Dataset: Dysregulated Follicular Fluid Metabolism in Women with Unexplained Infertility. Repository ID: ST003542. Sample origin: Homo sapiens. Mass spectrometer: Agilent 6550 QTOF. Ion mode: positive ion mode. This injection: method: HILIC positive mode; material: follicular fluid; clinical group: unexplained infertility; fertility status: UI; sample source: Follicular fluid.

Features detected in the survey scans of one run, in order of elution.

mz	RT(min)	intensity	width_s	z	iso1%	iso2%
212.163	3.73	1.2e3	14	-	-	-
772.525	3.73	1.2e3	32	-	-	-
149.022	3.73	1.1e3	32	-	-	-
716.544	3.73	1.0e3	95	-	-	-
216.157	3.77	5.6e3	46	-	-	-
126.065	3.77	4.2e3	37	-	-	-
245.220	3.77	1.5e3	32	-	-	-
248.166	3.77	1.4e3	127	-	-	-
239.030	3.77	1.4e3	41	-	-	-
524.853	3.77	1.3e3	28	-	-	-
272.792	3.77	1.3e3	39	-	-	-
492.645	3.77	1.2e3	45	-	-	-
528.844	3.77	1.2e3	37	-	-	-
386.044	3.77	1.0e3	60	-	-	-
221.019	3.82	7.3e3	75	-	-	-
158.116	3.82	7.1e3	86	-	-	-
192.101	3.82	3.7e3	37	-	-	-
210.108	3.82	1.9e3	21	-	-	-
794.416	3.82	1.7e3	53	-	-	-
778.442	3.82	1.7e3	93	-	-	-
372.735	3.82	1.6e3	42	-	-	-
622.539	3.82	1.4e3	39	-	-	-
608.561	3.82	1.3e3	44	-	-	-
642.764	3.82	1.3e3	45	-	-	-
335.180	3.82	1.3e3	43	-	-	-
814.384	3.82	1.3e3	42	-	-	-
779.550	3.82	9.5e2	33	-	-	-
426.354	3.89	4.6e3	31	1	32	-
540.530	3.89	3.3e3	48	-	-	-
257.041	3.89	2.9e3	68	-	-	-
314.777	3.89	2.7e3	53	-	-	-
232.074	3.89	2.2e3	132	-	-	-
606.564	3.89	1.8e3	64	-	-	-
301.139	3.89	1.6e3	32	-	-	-
256.599	3.89	1.3e3	41	-	-	-
146.095	3.89	1.2e3	29	-	-	-
358.225	3.89	1.1e3	86	-	-	-
624.534	3.89	1.1e3	42	-	-	-
370.737	3.89	1.0e3	25	-	-	-
251.032	3.96	5.8e3	78	-	-	-
338.338	3.96	5.5e3	56	-	-	-
437.191	3.96	5.4e3	75	1	32	-
707.485	3.96	3.6e3	56	-	-	-
188.091	3.96	3.5e3	116	-	-	-
516.291	3.96	2.8e3	51	-	-	-
256.818	3.96	2.8e3	61	-	-	-
350.079	3.96	2.7e3	59	-	-	-
250.142	3.96	2.4e3	34	-	-	-
246.240	3.96	2.2e3	118	-	-	-
142.095	3.96	2.2e3	25	-	-	-
354.085	3.96	1.9e3	119	-	-	-
258.815	3.96	1.5e3	56	-	-	-
428.696	3.96	1.4e3	56	-	-	-
664.522	3.96	1.3e3	45	-	-	-
604.567	3.96	1.3e3	56	-	-	-
270.050	3.96	1.3e3	37	-	-	-
377.322	3.96	1.2e3	118	-	-	-
309.095	3.96	1.1e3	17	-	-	-
424.339	4.01	3.7e3	18	-	-	-
798.410	4.01	3.5e3	99	-	-	-
782.436	4.01	3.4e3	101	-	-	-
230.138	4.01	3.2e3	126	-	-	-
780.440	4.01	2.9e3	113	-	-	-
784.433	4.01	2.8e3	96	-	-	-
424.358	4.01	2.7e3	128	-	-	-
764.531	4.01	2.6e3	62	1	62	-
512.499	4.01	2.6e3	54	-	-	-
275.275	4.01	2.4e3	86	-	-	-
125.089	4.01	2.3e3	138	-	-	-
254.821	4.01	2.1e3	73	-	-	-
490.648	4.01	1.9e3	48	-	-	-
200.174	4.01	1.7e3	46	-	-	-
358.364	4.01	1.7e3	86	-	-	-
786.431	4.01	1.6e3	93	-	-	-
802.404	4.01	1.5e3	99	-	-	-
121.075	4.01	1.5e3	77	-	-	-
446.667	4.01	1.5e3	49	-	-	-
581.567	4.01	1.5e3	30	-	-	-
374.731	4.01	1.3e3	44	-	-	-
272.148	4.01	1.2e3	107	-	-	-
557.440	4.01	1.2e3	109	-	-	-
506.622	4.01	1.1e3	37	-	-	-
765.571	4.01	1.1e3	21	-	-	-
762.612	4.01	1.0e3	45	-	-	-
119.059	4.08	7.8e3	96	-	-	-
559.512	4.08	7.6e3	78	-	-	-
400.338	4.08	6.8e3	30	1	24	-
587.543	4.08	6.0e3	78	1	41	-
173.077	4.08	3.9e3	86	-	-	-
398.323	4.08	3.3e3	25	-	-	-
208.094	4.08	2.6e3	32	-	-	-
170.625	4.08	2.6e3	88	-	-	-
147.054	4.08	2.3e3	43	-	-	-
452.390	4.08	2.2e3	145	-	-	-
290.266	4.08	2.1e3	118	-	-	-
238.140	4.08	2.0e3	17	-	-	-
178.121	4.08	1.9e3	75	-	-	-
394.292	4.08	1.8e3	16	-	-	-
200.133	4.08	1.8e3	38	-	-	-
109.075	4.08	1.7e3	57	-	-	-
396.307	4.08	1.6e3	16	-	-	-
172.113	4.08	1.5e3	89	-	-	-
216.921	4.08	1.4e3	16	-	-	-
355.164	4.08	1.3e3	32	-	-	-
609.599	4.08	1.3e3	35	-	-	-
666.520	4.08	1.3e3	38	-	-	-
767.569	4.08	1.1e3	31	-	-	-
724.480	4.08	1.0e3	21	-	-	-
201.100	4.17	6.2e3	78	-	-	-
280.088	4.17	2.9e3	22	-	-	-
168.111	4.17	2.6e3	38	-	-	-
272.099	4.17	1.7e3	96	-	-	-
358.291	4.17	1.5e3	20	-	-	-
129.101	4.23	8.5e3	64	-	-	-
271.099	4.23	6.6e3	128	-	-	-
102.090	4.23	4.9e3	59	-	-	-
164.126	4.23	3.8e3	42	-	-	-
372.307	4.23	3.3e3	25	-	-	-
268.115	4.23	3.3e3	33	-	-	-
386.055	4.23	3.2e3	26	-	-	-
286.163	4.23	3.1e3	18	-	-	-
293.188	4.23	2.9e3	22	-	-	-
540.442	4.23	2.8e3	106	-	-	-
258.106	4.23	2.7e3	29	-	-	-
118.121	4.23	2.5e3	48	-	-	-
218.209	4.23	2.2e3	104	-	-	-
584.468	4.23	2.2e3	152	-	-	-
408.364	4.23	1.9e3	120	-	-	-
702.531	4.23	1.8e3	144	-	-	-
391.280	4.23	1.3e3	78	-	-	-
133.075	4.31	7.3e3	80	-	-	-
239.128	4.31	6.5e3	53	-	-	-
240.102	4.31	5.8e3	30	-	-	-
446.239	4.31	3.1e3	40	-	-	-
127.122	4.31	2.3e3	73	-	-	-
103.086	4.31	2.2e3	26	-	-	-
226.135	4.31	2.2e3	59	-	-	-
101.071	4.31	2.0e3	73	-	-	-
206.115	4.31	1.8e3	44	-	-	-
113.071	4.31	1.8e3	47	-	-	-
311.124	4.31	1.7e3	26	-	-	-
209.128	4.31	1.7e3	18	-	-	-
265.001	4.31	1.7e3	43	-	-	-
228.123	4.31	1.6e3	22	-	-	-
565.562	4.37	8.5e3	99	1	36	-
144.101	4.37	8.2e3	78	-	-	-
159.147	4.37	6.8e3	31	-	-	-
184.121	4.37	5.2e3	89	-	-	-
256.098	4.37	4.3e3	85	-	-	-
204.067	4.37	4.1e3	67	-	-	-
156.137	4.37	3.8e3	95	-	-	-
708.496	4.37	3.4e3	51	-	-	-
309.146	4.37	3.2e3	59	-	-	-
246.131	4.37	2.9e3	63	-	-	-
218.084	4.37	2.9e3	55	-	-	-
366.178	4.37	2.1e3	78	-	-	-
277.118	4.37	2.0e3	66	-	-	-
153.064	4.37	1.8e3	63	-	-	-
180.101	4.37	1.7e3	37	-	-	-
324.163	4.37	1.6e3	33	-	-	-
149.023	4.37	1.6e3	22	-	-	-
207.120	4.37	1.5e3	73	-	-	-
302.230	4.45	7.3e3	29	-	-	-
158.062	4.45	7.2e3	57	-	-	-
171.148	4.45	6.9e3	63	-	-	-
328.246	4.45	6.7e3	25	-	-	-
202.142	4.45	6.5e3	29	-	-	-
175.088	4.45	6.4e3	50	-	-	-
240.124	4.45	4.9e3	41	-	-	-
272.084	4.45	4.7e3	34	-	-	-
354.167	4.45	4.2e3	62	-	-	-
340.247	4.45	3.9e3	20	-	-	-
280.137	4.45	3.4e3	81	-	-	-
156.112	4.45	3.1e3	78	-	-	-
115.086	4.45	2.5e3	25	-	-	-
416.212	4.45	2.2e3	38	-	-	-
338.228	4.45	2.2e3	31	-	-	-
196.132	4.45	2.1e3	26	-	-	-
227.144	4.45	1.9e3	46	-	-	-
339.192	4.45	1.8e3	68	-	-	-
241.146	4.50	7.6e3	89	-	-	-
275.094	4.50	7.4e3	75	-	-	-
455.115	4.50	7.3e3	20	-	-	-
283.129	4.50	6.5e3	48	-	-	-
210.133	4.50	4.0e3	64	-	-	-
100.111	4.50	3.5e3	67	-	-	-
159.045	4.50	3.3e3	32	-	-	-
323.173	4.50	3.2e3	60	-	-	-
560.515	4.50	3.1e3	74	-	-	-
721.638	4.50	2.6e3	24	-	-	-
192.136	4.50	2.6e3	128	-	-	-
176.073	4.50	2.5e3	29	-	-	-
411.225	4.50	2.4e3	45	-	-	-
254.138	4.50	1.9e3	63	-	-	-
407.227	4.50	1.9e3	38	-	-	-
425.206	4.50	1.7e3	52	-	-	-
814.626	4.59	8.2e3	23	1	50	-
333.106	4.59	7.5e3	67	-	-	-
786.594	4.59	7.3e3	23	1	44	-
130.096	4.59	7.2e3	53	-	-	-
352.187	4.59	7.2e3	67	-	-	-
758.563	4.59	7.0e3	27	1	46	-
242.127	4.59	6.9e3	133	-	-	-
312.213	4.59	6.8e3	27	-	-	-
143.116	4.59	6.5e3	41	-	-	-
423.223	4.59	5.9e3	50	-	-	-
276.087	4.59	5.7e3	56	-	-	-
368.181	4.59	5.1e3	70	1	27	-
265.119	4.59	5.0e3	49	-	-	-
364.187	4.59	4.9e3	66	-	-	-
685.430	4.59	4.3e3	78	-	-	-
224.128	4.59	4.0e3	45	-	-	-
211.153	4.59	3.9e3	81	-	-	-
774.594	4.59	3.7e3	23	-	-	-
309.149	4.59	3.7e3	27	-	-	-
782.563	4.59	3.6e3	20	-	-	-
311.161	4.59	3.5e3	70	-	-	-
760.577	4.59	3.4e3	23	-	-	-
746.560	4.59	3.3e3	29	-	-	-
279.065	4.59	3.3e3	20	-	-	-
397.208	4.59	3.2e3	45	-	-	-
289.120	4.59	2.9e3	67	-	-	-
388.146	4.59	2.7e3	54	-	-	-
402.162	4.59	2.6e3	50	-	-	-
576.277	4.59	2.6e3	29	-	-	-
115.122	4.59	2.6e3	77	-	-	-
772.584	4.59	2.5e3	20	-	-	-
309.183	4.59	2.4e3	26	-	-	-
537.390	4.59	2.4e3	71	-	-	-
337.160	4.59	2.4e3	23	-	-	-
217.048	4.59	2.3e3	71	-	-	-
494.262	4.59	2.3e3	34	-	-	-
409.208	4.59	1.9e3	29	-	-	-
369.215	4.64	8.5e3	19	-	-	-
298.178	4.64	7.0e3	19	-	-	-
199.153	4.64	6.8e3	40	-	-	-
495.292	4.64	6.5e3	26	-	-	-
322.176	4.64	5.4e3	50	-	-	-
509.312	4.64	5.3e3	23	-	-	-
438.272	4.64	4.9e3	26	-	-	-
440.252	4.64	4.6e3	30	-	-	-
454.275	4.64	4.5e3	64	-	-	-
207.184	4.64	4.5e3	40	-	-	-
383.232	4.64	4.4e3	16	-	-	-
305.111	4.64	4.4e3	33	-	-	-
367.236	4.64	4.1e3	33	-	-	-
324.193	4.64	3.5e3	27	-	-	-
128.117	4.64	3.3e3	31	-	-	-
326.173	4.64	3.2e3	29	-	-	-
253.108	4.64	3.2e3	19	-	-	-
407.193	4.64	3.1e3	64	-	-	-
131.116	4.64	3.0e3	59	-	-	-
452.251	4.64	2.9e3	20	-	-	-
348.155	4.64	2.8e3	45	-	-	-
209.174	4.64	2.7e3	31	-	-	-
274.198	4.64	2.7e3	27	-	-	-
213.168	4.64	2.5e3	45	-	-	-
254.105	4.64	2.4e3	36	-	-	-
256.174	4.64	2.3e3	40	-	-	-
419.228	4.64	2.1e3	62	-	-	-
464.251	4.64	2.1e3	29	-	-	-
291.135	4.64	2.0e3	73	-	-	-
394.211	4.64	1.9e3	73	-	-	-
453.274	4.71	8.7e3	180	-	-	-
813.677	4.71	8.1e3	18	1	54	-
481.312	4.71	7.9e3	77	-	-	-
552.350	4.71	7.5e3	74	1	51	-
228.180	4.71	6.5e3	77	-	-	-
590.322	4.71	6.4e3	21	-	-	-
462.234	4.71	5.9e3	14	-	-	-
538.335	4.71	5.7e3	69	1	37	-
517.275	4.71	5.3e3	15	-	-	-
731.599	4.71	4.9e3	14	-	-	-
424.256	4.71	4.8e3	23	-	-	-
623.389	4.71	4.7e3	72	-	-	-
422.238	4.71	4.5e3	77	-	-	-
436.251	4.71	4.4e3	74	-	-	-
645.368	4.71	4.1e3	26	-	-	-
554.329	4.71	4.0e3	29	-	-	-
476.249	4.71	3.9e3	46	-	-	-
355.365	4.71	3.8e3	19	-	-	-
197.137	4.71	3.7e3	77	-	-	-
268.172	4.71	3.7e3	16	-	-	-
580.349	4.71	3.6e3	43	-	-	-
531.290	4.71	3.4e3	15	-	-	-
195.120	4.71	3.4e3	66	-	-	-
460.254	4.71	3.3e3	15	-	-	-
459.245	4.71	3.2e3	77	-	-	-
566.365	4.71	3.1e3	60	-	-	-
507.288	4.71	2.9e3	14	-	-	-
265.048	4.71	2.8e3	14	-	-	-
694.425	4.71	2.7e3	26	-	-	-
682.428	4.71	2.6e3	68	-	-	-
297.236	4.71	2.3e3	47	-	-	-
668.411	4.71	2.3e3	22	-	-	-
516.304	4.71	2.0e3	21	-	-	-
346.176	4.71	1.9e3	67	-	-	-
453.164	4.76	7.9e3	51	1	29	-
515.258	4.76	7.9e3	14	-	-	-
741.524	4.76	7.6e3	11	-	-	-
576.309	4.76	7.2e3	15	-	-	-
139.049	4.76	7.1e3	26	-	-	-
701.405	4.76	6.2e3	69	1	61	-
787.662	4.76	6.0e3	18	1	57	-
633.367	4.76	5.9e3	18	-	-	-
574.332	4.76	5.5e3	22	-	-	-
171.157	4.76	4.8e3	75	-	-	-
815.692	4.76	4.6e3	25	-	-	-
212.184	4.76	4.5e3	64	-	-	-
603.518	4.76	4.4e3	64	1	50	-
611.387	4.76	4.4e3	72	-	-	-
365.215	4.76	4.3e3	44	-	-	-
549.317	4.76	3.6e3	31	-	-	-
114.891	4.76	3.4e3	44	-	-	-
586.310	4.76	3.4e3	25	-	-	-
502.323	4.76	3.3e3	26	-	-	-
379.197	4.76	3.0e3	40	-	-	-
284.146	4.76	2.4e3	48	-	-	-
471.994	4.83	8.2e3	26	-	-	-
112.895	4.83	6.7e3	53	-	-	-
575.487	4.83	6.6e3	69	1	46	-
160.074	4.83	6.1e3	18	-	-	-
376.233	4.83	4.5e3	14	-	-	-
331.045	4.83	4.1e3	14	-	-	-
132.079	4.83	3.7e3	14	-	-	-
420.262	4.83	3.3e3	52	-	-	-
264.842	4.83	2.9e3	41	-	-	-
377.227	4.83	2.3e3	30	-	-	-
492.304	4.83	2.1e3	15	-	-	-
493.277	4.89	8.2e3	18	-	-	-
198.030	4.89	8.1e3	18	-	-	-
510.347	4.89	6.4e3	25	-	-	-
308.182	4.89	6.1e3	30	-	-	-
633.443	4.89	6.0e3	15	1	49	-
635.458	4.89	6.0e3	15	-	-	-
504.328	4.89	2.3e3	30	-	-	-
517.343	4.89	1.7e3	19	-	-	-
478.324	4.94	7.3e3	26	-	-	-
503.317	4.94	3.6e3	21	-	-	-
505.206	4.94	2.9e3	38	-	-	-
504.321	4.94	2.4e3	57	-	-	-
508.371	5.01	6.4e3	26	-	-	-
482.318	5.01	5.7e3	34	-	-	-
604.285	5.01	3.7e3	15	-	-	-
775.424	5.01	3.3e3	34	-	-	-
245.127	5.01	3.3e3	21	-	-	-
737.466	5.01	2.9e3	66	-	-	-
732.381	5.01	2.5e3	17	-	-	-
549.242	5.01	2.2e3	19	-	-	-
677.340	5.01	2.1e3	21	-	-	-
649.343	5.07	6.6e3	42	-	-	-
706.368	5.07	5.1e3	34	-	-	-
339.370	5.07	5.0e3	29	-	-	-
407.170	5.07	4.4e3	34	-	-	-
590.311	5.07	4.2e3	27	-	-	-
720.383	5.07	3.8e3	37	-	-	-
661.347	5.07	3.6e3	37	-	-	-
777.430	5.07	2.8e3	29	-	-	-
464.227	5.14	7.9e3	29	-	-	-
578.307	5.14	7.2e3	37	-	-	-
206.884	5.14	7.2e3	26	-	-	-
274.871	5.14	6.0e3	42	-	-	-
336.132	5.14	5.2e3	42	-	-	-
292.843	5.14	4.5e3	29	-	-	-
493.311	5.14	3.6e3	64	-	-	-
542.726	5.14	3.4e3	18	-	-	-
478.211	5.14	2.6e3	36	-	-	-
442.792	5.14	2.5e3	26	-	-	-
458.770	5.14	2.4e3	18	-	-	-
526.753	5.14	2.2e3	25	-	-	-
692.386	5.23	7.1e3	39	-	-	-
592.288	5.23	7.0e3	46	-	-	-
463.302	5.23	6.2e3	47	-	-	-
327.189	5.23	5.7e3	54	-	-	-
763.421	5.23	5.2e3	43	-	-	-
704.390	5.23	4.9e3	43	-	-	-
256.151	5.23	4.8e3	38	-	-	-
633.360	5.23	4.1e3	36	-	-	-
489.313	5.23	3.5e3	65	-	-	-
834.461	5.23	3.0e3	30	-	-	-
678.424	5.23	2.8e3	53	-	-	-
415.276	5.23	2.4e3	59	-	-	-
445.288	5.23	2.1e3	61	-	-	-
691.375	5.23	2.1e3	22	-	-	-
280.816	5.23	1.9e3	25	-	-	-
852.572	5.23	1.7e3	29	-	-	-
550.331	5.30	7.3e3	69	-	-	-
621.357	5.30	6.6e3	36	-	-	-
255.226	5.30	6.2e3	76	-	-	-
749.410	5.30	5.0e3	39	1	41	-
607.388	5.30	3.7e3	61	-	-	-
778.485	5.30	3.4e3	47	-	-	-
792.451	5.30	3.3e3	39	-	-	-
252.967	5.30	3.3e3	37	-	-	-
665.418	5.30	3.1e3	41	-	-	-
578.379	5.30	2.9e3	43	-	-	-
806.468	5.30	2.9e3	36	-	-	-
533.336	5.30	2.6e3	46	-	-	-
818.470	5.30	2.6e3	35	-	-	-
363.095	5.30	2.6e3	43	-	-	-
